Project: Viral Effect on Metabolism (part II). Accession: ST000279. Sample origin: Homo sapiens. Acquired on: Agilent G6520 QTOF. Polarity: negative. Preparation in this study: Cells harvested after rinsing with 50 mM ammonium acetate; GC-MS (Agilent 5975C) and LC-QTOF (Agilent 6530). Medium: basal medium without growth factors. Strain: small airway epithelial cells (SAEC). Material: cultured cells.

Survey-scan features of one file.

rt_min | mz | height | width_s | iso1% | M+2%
30.71 | 418.251 | 1.3e3 | 51 | - | -
30.71 | 237.091 | 1.2e3 | 23 | - | -
30.71 | 605.998 | 1.0e3 | 44 | - | -
30.75 | 271.083 | 2.7e3 | 35 | - | -
30.75 | 225.079 | 2.7e3 | 157 | 21 | -
30.75 | 263.041 | 2.6e3 | 40 | - | -
30.75 | 195.036 | 1.4e3 | 17 | - | -
30.76 | 286.047 | 1.3e3 | 51 | - | -
30.78 | 199.170 | 1.7e3 | 67 | - | -
30.78 | 156.950 | 1.3e3 | 16 | - | -
30.78 | 383.117 | 1.0e3 | 18 | - | -
30.80 | 263.100 | 1.1e3 | 17 | - | -
30.80 | 361.193 | 1.1e3 | 14 | - | -
30.81 | 248.049 | 1.8e3 | 38 | - | -
30.81 | 254.022 | 1.0e3 | 21 | - | -
30.85 | 286.102 | 2.0e3 | 184 | - | -
30.85 | 423.097 | 9.9e2 | 52 | - | -
30.86 | 275.220 | 1.3e3 | 50 | - | -
30.88 | 263.044 | 2.1e3 | 6 | - | -
30.88 | 119.136 | 1.3e3 | 9 | - | -
30.90 | 337.235 | 2.1e3 | 227 | - | -
30.90 | 156.946 | 1.7e3 | 8 | - | -
30.90 | 391.238 | 1.0e3 | 43 | - | -
30.91 | 261.056 | 1.9e3 | 46 | - | -
30.91 | 192.070 | 1.5e3 | 129 | - | -
30.91 | 434.291 | 1.1e3 | 17 | - | -
30.93 | 194.938 | 1.8e3 | 61 | - | -
30.93 | 261.126 | 1.0e3 | 28 | - | -
30.95 | 530.964 | 1.3e3 | 20 | - | -
30.95 | 365.262 | 1.1e3 | 7 | - | -
30.96 | 297.152 | 9.9e2 | 77 | - | -
31.00 | 199.168 | 1.3e3 | 22 | - | -
31.01 | 215.036 | 2.0e3 | 58 | - | -
31.01 | 414.251 | 1.4e3 | 48 | - | -
31.01 | 194.985 | 1.1e3 | 26 | - | -
31.01 | 473.281 | 1.1e3 | 17 | - | -
31.05 | 195.035 | 1.0e3 | 13 | - | -
31.06 | 334.143 | 1.4e3 | 89 | - | -
31.06 | 780.028 | 1.0e3 | 366 | - | -
31.08 | 145.033 | 1.0e3 | 37 | - | -
